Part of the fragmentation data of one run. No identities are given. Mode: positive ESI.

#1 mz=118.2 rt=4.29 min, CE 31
72.1,100 / 100.1,3 / 85.1,2 / 57.2,1 / 101.2,1

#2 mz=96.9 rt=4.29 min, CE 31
79.2,100 / 69.1,81 / 55.1,72 / 97.2,9 / 67.1,6 / 81.0,3

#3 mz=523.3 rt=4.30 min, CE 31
511.7,100 / 335.2,5 / 251.7,4 / 306.0,4 / 221.1,4 / 502.8,4 / 273.6,4 / 320.4,4 /
243.1,3 / 349.9,3

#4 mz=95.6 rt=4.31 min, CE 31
67.1,100 / 68.2,17 / 79.2,11 / 86.2,8 / 63.2,7 / 78.3,5

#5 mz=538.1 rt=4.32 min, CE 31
526.4,100 / 305.9,6 / 320.5,5 / 502.7,5 / 251.5,5 / 349.9,5 / 273.5,4 / 517.4,4 /
291.2,4 / 221.1,4

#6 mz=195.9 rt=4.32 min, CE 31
164.0,100 / 163.3,19 / 179.1,14 / 178.2,12 / 177.2,11 / 151.2,6 / 167.2,6 / 135.2,4 /
154.1,4 / 134.1,4

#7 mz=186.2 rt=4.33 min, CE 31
110.0,100 / 167.1,87 / 169.0,72 / 168.2,67 / 139.1,22 / 157.3,17 / 153.0,17 / 126.0,14 /
123.2,14 / 143.1,12

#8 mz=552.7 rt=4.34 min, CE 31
541.0,100 / 320.5,8 / 251.7,7 / 349.9,6 / 335.1,6 / 221.1,6 / 305.9,6 / 532.0,6 /
229.7,6 / 273.6,5

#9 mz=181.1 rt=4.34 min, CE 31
134.1,100 / 133.2,65 / 135.1,29 / 149.0,25 / 163.1,14 / 162.1,5 / 132.3,4 / 161.0,2 /
139.2,2 / 107.2,2

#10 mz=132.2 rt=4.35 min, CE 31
86.1,100

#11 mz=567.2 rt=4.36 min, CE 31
555.7,100 / 251.7,10 / 546.6,8 / 295.4,7 / 305.8,7 / 221.2,7 / 349.9,7 / 229.6,6 /
320.5,6 / 273.5,6

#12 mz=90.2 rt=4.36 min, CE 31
72.1,100 / 62.0,23 / 61.4,10 / 73.1,4 / 58.1,2 / 60.6,2 / 59.1,1

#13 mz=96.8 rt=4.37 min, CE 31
79.1,100 / 69.1,94 / 55.2,61 / 97.1,9 / 67.3,4

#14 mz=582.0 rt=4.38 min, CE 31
570.4,100 / 320.5,10 / 546.8,9 / 273.5,9 / 221.1,8 / 306.0,8 / 295.5,8 / 364.3,7 /
291.2,7 / 251.7,7

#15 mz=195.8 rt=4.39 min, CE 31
164.0,100 / 163.2,44 / 177.1,26 / 178.1,24 / 151.1,14 / 167.1,10 / 179.0,10 / 154.2,9 /
168.1,7 / 137.1,7

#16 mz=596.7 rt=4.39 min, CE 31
585.1,100 / 335.2,17 / 561.4,14 / 251.7,13 / 229.6,13 / 221.2,12 / 273.6,12 / 291.2,11 /
320.6,10 / 295.4,9

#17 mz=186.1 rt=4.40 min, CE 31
167.1,100 / 110.1,84 / 169.0,74 / 168.3,58 / 157.1,29 / 139.2,18 / 141.2,17 / 126.1,16 /
154.0,13 / 153.0,12

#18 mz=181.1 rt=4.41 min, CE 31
134.1,100 / 133.2,64 / 149.1,31 / 135.1,24 / 163.1,10 / 132.3,5 / 162.0,4 / 161.0,1 /
153.1,1 / 164.0,1

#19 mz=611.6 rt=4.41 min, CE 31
599.8,100 / 576.0,16 / 221.2,16 / 273.7,15 / 295.6,14 / 320.5,13 / 306.0,13 / 251.5,13 /
590.7,11 / 335.1,11

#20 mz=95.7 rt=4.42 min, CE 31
67.1,100 / 68.1,13 / 81.3,10 / 63.2,10

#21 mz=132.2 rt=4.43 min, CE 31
86.1,100 / 114.0,2 / 104.0,1 / 113.1,1 / 115.0,1

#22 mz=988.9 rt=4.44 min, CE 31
963.7,100 / 956.0,42 / 904.9,27 / 817.3,19 / 957.8,18 / 919.5,7 / 963.0,6 / 818.3,6 /
523.4,5 / 957.0,5

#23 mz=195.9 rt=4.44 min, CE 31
164.1,100 / 163.3,20 / 178.1,10 / 177.1,9 / 151.1,6 / 167.1,4 / 149.1,3 / 179.0,3 /
150.2,3 / 133.1,3

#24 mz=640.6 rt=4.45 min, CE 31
629.0,100 / 605.4,34 / 620.0,33 / 335.1,29 / 273.6,26 / 221.0,26 / 229.6,24 / 349.7,23 /
243.2,20 / 320.6,19

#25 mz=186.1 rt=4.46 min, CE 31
167.1,100 / 169.0,80 / 110.1,73 / 168.2,38 / 158.1,19 / 157.2,18 / 153.1,17 / 123.1,15 /
154.0,15 / 150.9,13

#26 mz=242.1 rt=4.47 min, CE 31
225.1,100

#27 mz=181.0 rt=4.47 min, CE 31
134.1,100 / 133.2,66 / 135.1,23 / 149.0,14 / 163.1,10 / 162.0,5 / 132.1,4 / 160.9,2 /
152.1,2 / 153.2,1

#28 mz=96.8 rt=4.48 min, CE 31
55.1,100 / 79.2,94 / 69.2,89 / 68.4,25 / 97.0,11 / 67.2,10

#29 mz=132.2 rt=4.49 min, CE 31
86.1,100 / 114.0,1 / 113.1,1 / 104.1,1

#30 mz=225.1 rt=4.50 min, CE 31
133.1,100 / 207.1,52 / 161.1,42 / 174.1,22 / 165.1,11 / 134.2,8 / 119.1,7 / 189.1,6 /
208.2,6 / 162.2,4

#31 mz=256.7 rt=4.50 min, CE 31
239.0,100 / 238.2,67 / 225.0,60 / 224.0,44 / 211.0,43 / 227.0,41 / 213.0,30 / 199.1,28 /
209.9,26 / 243.0,25

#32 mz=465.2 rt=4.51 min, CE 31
447.2,100 / 446.1,78 / 437.2,72 / 419.1,59 / 432.2,55 / 433.0,47 / 315.2,36 / 287.3,34 /
418.2,30 / 421.6,30

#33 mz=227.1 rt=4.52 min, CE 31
134.2,100 / 133.2,88 / 209.1,81 / 208.1,78 / 162.2,54 / 161.2,34 / 175.1,25 / 174.1,12 /
166.1,10 / 190.1,8

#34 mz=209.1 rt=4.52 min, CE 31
134.1,100 / 135.1,24 / 133.2,11

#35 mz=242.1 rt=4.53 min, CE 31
225.2,100 / 223.2,1 / 210.2,1

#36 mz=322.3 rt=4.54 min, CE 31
276.2,100 / 259.2,19 / 277.2,18 / 278.2,15 / 193.1,13 / 305.2,10 / 152.1,10 / 161.1,5 /
287.0,5 / 142.2,4

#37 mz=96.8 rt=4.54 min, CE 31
69.2,100 / 55.1,95 / 79.1,58 / 68.6,4

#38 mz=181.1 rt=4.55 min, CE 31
134.1,100 / 133.2,63 / 149.0,34 / 135.1,22 / 163.1,8 / 162.1,5 / 132.3,4 / 161.0,3 /
138.2,3 / 164.1,2

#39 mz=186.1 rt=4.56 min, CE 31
167.0,100 / 110.2,99 / 169.1,69 / 168.3,39 / 157.0,21 / 139.1,19 / 153.0,18 / 123.2,17 /
126.1,15 / 140.1,13

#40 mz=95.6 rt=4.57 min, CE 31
67.2,100 / 68.2,41 / 63.2,25 / 95.2,16 / 77.3,13 / 81.5,12

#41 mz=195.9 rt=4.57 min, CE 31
164.1,100 / 163.3,49 / 151.0,37 / 177.1,20 / 178.0,18 / 167.1,8 / 154.2,7 / 149.1,5 /
179.0,5 / 137.1,5

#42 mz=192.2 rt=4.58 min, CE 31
119.0,100 / 120.1,7 / 100.1,2 / 174.1,1 / 192.2,1 / 160.0,1

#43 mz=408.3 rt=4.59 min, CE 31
362.2,100 / 306.2,40 / 173.1,25 / 288.2,15 / 316.2,15 / 363.3,9 / 253.2,9 / 334.2,8 /
345.3,6 / 271.2,5

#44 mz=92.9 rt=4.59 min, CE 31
75.0,100 / 61.1,24 / 77.1,20

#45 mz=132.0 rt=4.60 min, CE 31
86.1,100 / 113.0,1 / 114.0,1

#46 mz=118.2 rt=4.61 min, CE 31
72.1,100 / 100.1,4 / 85.0,2 / 57.1,1 / 101.1,1

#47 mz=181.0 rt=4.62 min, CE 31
134.1,100 / 133.2,62 / 149.0,30 / 135.1,19 / 163.1,9 / 162.1,5 / 132.3,4 / 161.0,3 /
152.1,2 / 164.1,1

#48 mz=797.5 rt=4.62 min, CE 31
779.4,100 / 760.7,89 / 778.4,79 / 787.2,65 / 755.0,56 / 703.3,50 / 763.5,45 / 770.3,42 /
777.2,42 / 711.6,35

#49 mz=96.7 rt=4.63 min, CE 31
69.2,100 / 79.2,94 / 55.1,90 / 68.6,12 / 78.6,6 / 80.9,3 / 54.1,2 / 65.1,2 /
67.1,1 / 57.2,1

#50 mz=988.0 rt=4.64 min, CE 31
969.6,100 / 968.7,76 / 970.7,57 / 858.5,39 / 759.3,38 / 797.5,34 / 958.4,26 / 857.5,25 /
977.9,25 / 927.8,25

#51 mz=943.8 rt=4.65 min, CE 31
926.4,100 / 908.0,74 / 925.5,57 / 913.8,48 / 897.8,46 / 924.5,36 / 914.5,34 / 804.3,30 /
868.3,29 / 609.8,28

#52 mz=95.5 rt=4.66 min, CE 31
67.1,100 / 83.1,31 / 68.3,30 / 95.4,23 / 63.2,23 / 76.9,13

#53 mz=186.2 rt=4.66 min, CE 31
167.1,100 / 169.0,83 / 110.1,72 / 168.2,47 / 123.1,20 / 139.1,20 / 157.0,18 / 153.1,16 /
149.2,15 / 150.9,14

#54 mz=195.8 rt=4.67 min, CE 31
164.0,100 / 163.0,16 / 151.1,13 / 177.1,11 / 178.1,10 / 149.1,6 / 167.1,5 / 179.1,3 /
154.1,2 / 133.2,2

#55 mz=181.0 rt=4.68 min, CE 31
134.2,100 / 133.2,64 / 149.0,27 / 135.1,24 / 163.1,9 / 162.1,5 / 132.2,3 / 161.1,2 /
152.2,1 / 153.2,1

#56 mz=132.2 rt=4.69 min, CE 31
86.1,100 / 114.1,2 / 89.0,2 / 113.1,1 / 104.1,1 / 115.2,1

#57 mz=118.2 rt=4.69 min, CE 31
72.1,100 / 100.0,4 / 101.2,2 / 90.2,1

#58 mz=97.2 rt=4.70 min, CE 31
55.2,100 / 69.2,94 / 79.2,80 / 67.2,5 / 80.8,1

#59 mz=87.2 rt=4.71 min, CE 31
69.1,100 / 55.2,4 / 59.2,2 / 57.2,2 / 70.1,1

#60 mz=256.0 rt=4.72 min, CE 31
239.1,100

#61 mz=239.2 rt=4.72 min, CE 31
147.1,100 / 175.1,90 / 133.1,23 / 221.1,19 / 176.2,16 / 148.2,13 / 188.2,5 / 222.1,4 /
134.2,3 / 179.1,2

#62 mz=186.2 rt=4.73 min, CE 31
110.1,100 / 167.1,91 / 169.1,62 / 168.3,54 / 157.1,19 / 153.1,18 / 123.2,17 / 139.1,16 /
154.0,13 / 111.1,12

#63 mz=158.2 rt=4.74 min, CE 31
102.1,100 / 116.1,5 / 103.2,5 / 57.2,3 / 158.2,2 / 140.1,1 / 74.1,1 / 139.1,1

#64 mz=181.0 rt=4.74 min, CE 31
134.1,100 / 133.2,64 / 135.2,21 / 149.0,19 / 163.1,10 / 162.1,5 / 132.3,5 / 161.0,2 /
152.1,2 / 121.1,1

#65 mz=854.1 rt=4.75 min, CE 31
837.6,100 / 837.0,94 / 810.4,78 / 817.7,73 / 697.5,68 / 712.9,68 / 809.5,66 / 835.4,66 /
813.6,56 / 695.8,51

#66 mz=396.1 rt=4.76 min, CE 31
153.1,100 / 350.1,79 / 264.8,55 / 212.1,52 / 366.9,50 / 378.2,39 / 377.2,31 / 348.9,28 /
363.2,28 / 379.1,23

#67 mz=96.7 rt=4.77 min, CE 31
69.1,100 / 55.2,99 / 79.1,82 / 67.1,6 / 89.9,2 / 68.2,2

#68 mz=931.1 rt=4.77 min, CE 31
912.5,100 / 913.4,59 / 911.4,45 / 855.3,43 / 914.7,43 / 816.4,39 / 587.3,39 / 901.6,33 /
577.1,29 / 798.8,28

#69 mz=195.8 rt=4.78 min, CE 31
164.0,100 / 163.2,41 / 177.1,21 / 151.0,20 / 178.1,15 / 149.2,7 / 139.2,7 / 154.2,6 /
167.1,5 / 137.1,4

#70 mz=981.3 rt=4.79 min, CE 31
962.7,100 / 961.6,60 / 774.7,37 / 963.4,34 / 952.9,32 / 937.4,30 / 972.4,29 / 865.3,27 /
964.9,25 / 947.0,23

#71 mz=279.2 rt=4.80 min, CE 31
201.1,100 / 202.0,13 / 279.1,8 / 219.1,4 / 205.0,1

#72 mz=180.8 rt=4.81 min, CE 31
134.1,100 / 133.2,62 / 135.1,20 / 149.0,10 / 163.2,8 / 162.1,5 / 132.3,5 / 161.0,3 /
152.2,2 / 121.2,1

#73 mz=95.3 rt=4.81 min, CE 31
67.2,100 / 63.0,21

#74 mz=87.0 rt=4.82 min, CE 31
69.2,100 / 55.2,3 / 57.2,2

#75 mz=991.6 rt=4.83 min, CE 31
960.8,100 / 973.6,98 / 933.9,89 / 961.7,81 / 924.5,70 / 915.6,58 / 974.6,58 / 908.9,51 /
956.3,48 / 976.7,39

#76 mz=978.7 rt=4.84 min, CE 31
960.4,100 / 959.2,86 / 961.3,60 / 940.6,50 / 935.8,48 / 892.8,40 / 866.0,29 / 925.7,29 /
949.3,26 / 943.4,25

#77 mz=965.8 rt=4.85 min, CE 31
922.3,100 / 947.2,94 / 948.3,74 / 946.1,60 / 932.4,58 / 916.6,58 / 874.2,47 / 837.6,41 /
945.2,40 / 726.5,28

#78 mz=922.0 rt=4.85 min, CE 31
840.2,100 / 778.7,79 / 903.5,76 / 892.5,49 / 904.6,49 / 887.6,49 / 785.6,47 / 905.5,42 /
706.9,42 / 902.1,38

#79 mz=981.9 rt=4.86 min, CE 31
969.3,100 / 961.0,29 / 966.4,26 / 929.3,20 / 879.6,17 / 965.1,12 / 912.6,10 / 864.8,8 /
887.0,8 / 893.0,7

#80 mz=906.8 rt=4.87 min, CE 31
878.5,100 / 884.4,82 / 864.0,56 / 889.3,52 / 890.0,50 / 838.3,49 / 872.3,40 / 874.6,34 /
864.9,34 / 859.7,33

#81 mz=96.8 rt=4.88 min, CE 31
69.0,100 / 55.1,90 / 79.2,42 / 97.2,19 / 57.1,5 / 68.1,3

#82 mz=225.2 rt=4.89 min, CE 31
100.1,100 / 143.1,6 / 83.1,4 / 207.2,3 / 197.1,2 / 133.2,2 / 101.2,2

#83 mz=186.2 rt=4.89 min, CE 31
167.1,100 / 110.0,93 / 169.0,77 / 71.1,74 / 57.1,54 / 168.1,44 / 85.1,39 / 153.1,29 /
140.1,24 / 157.1,23

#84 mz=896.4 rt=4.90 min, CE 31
881.2,100 / 877.8,66 / 839.9,62 / 879.5,47 / 865.9,45 / 817.8,40 / 799.5,34 / 878.6,33 /
880.5,32 / 801.4,23

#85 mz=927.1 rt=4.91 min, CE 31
915.7,100 / 906.9,79 / 910.4,47 / 868.7,28 / 886.7,25 / 908.6,20 / 736.5,13 / 806.2,12 /
911.3,12 / 898.9,10

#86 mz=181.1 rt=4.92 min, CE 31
134.1,100 / 133.2,60 / 135.1,21 / 149.0,7 / 163.1,6 / 132.3,5 / 162.1,4 / 161.0,2 /
152.1,1 / 164.2,1

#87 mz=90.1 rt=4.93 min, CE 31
72.1,100 / 62.0,30 / 61.0,12 / 57.2,2 / 70.8,2 / 58.2,2 / 73.1,2 / 59.3,1

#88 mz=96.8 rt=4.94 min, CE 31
69.1,100 / 55.2,57 / 79.1,33

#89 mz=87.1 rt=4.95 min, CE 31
69.1,100 / 55.2,15 / 59.0,2 / 57.2,2

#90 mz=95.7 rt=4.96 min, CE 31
63.2,100 / 67.3,100 / 86.2,65 / 68.2,59 / 83.2,41 / 69.1,30

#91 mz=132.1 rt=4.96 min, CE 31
86.1,100 / 89.0,3

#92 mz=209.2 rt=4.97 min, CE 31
194.2,100 / 209.2,59 / 195.1,12 / 107.1,2 / 167.2,2 / 179.1,1

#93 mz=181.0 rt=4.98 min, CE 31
134.1,100 / 133.2,62 / 135.1,22 / 163.2,7 / 162.1,5 / 149.1,5 / 132.3,4 / 161.0,3 /
116.2,2 / 120.2,2

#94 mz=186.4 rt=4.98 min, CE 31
169.1,100 / 168.2,81 / 155.1,30 / 159.1,23 / 154.1,22 / 123.2,21 / 143.1,20 / 126.2,19 /
140.1,19 / 167.1,18

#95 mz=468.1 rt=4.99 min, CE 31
449.3,100 / 435.1,81 / 407.5,53 / 393.2,48 / 436.2,44 / 437.1,40 / 450.4,40 / 421.0,38 /
391.1,37 / 439.5,35

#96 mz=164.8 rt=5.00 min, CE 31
133.0,100 / 132.1,15 / 134.0,4 / 118.0,2 / 150.9,1

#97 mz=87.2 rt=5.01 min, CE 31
69.2,100 / 55.2,31 / 57.1,4 / 59.3,2

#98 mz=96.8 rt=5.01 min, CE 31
55.2,100 / 69.2,87 / 79.2,74 / 67.2,7

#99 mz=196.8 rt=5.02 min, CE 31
179.1,100 / 164.0,57 / 151.2,34 / 178.1,23 / 165.0,19 / 137.2,10 / 123.1,8 / 154.2,7 /
167.0,7 / 169.2,7

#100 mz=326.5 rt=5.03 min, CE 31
326.4,100 / 186.3,38 / 250.2,4 / 187.4,4 / 309.2,2 / 308.2,2 / 293.2,2 / 307.2,2 /
251.1,2 / 184.2,1

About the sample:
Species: Rattus norvegicus
Acquired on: Thermo Q Exactive Orbitrap
Study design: Study of cerebral metabolite pools in rat brain after acute cocaine injection and after withdrawal following repeated cocaine, compared with controls.
Method: positive mode, reversed phase C18-PFP
Material: brain tissue
This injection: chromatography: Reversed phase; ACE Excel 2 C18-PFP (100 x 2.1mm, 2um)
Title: Cocaine administration and withdrawal
Repository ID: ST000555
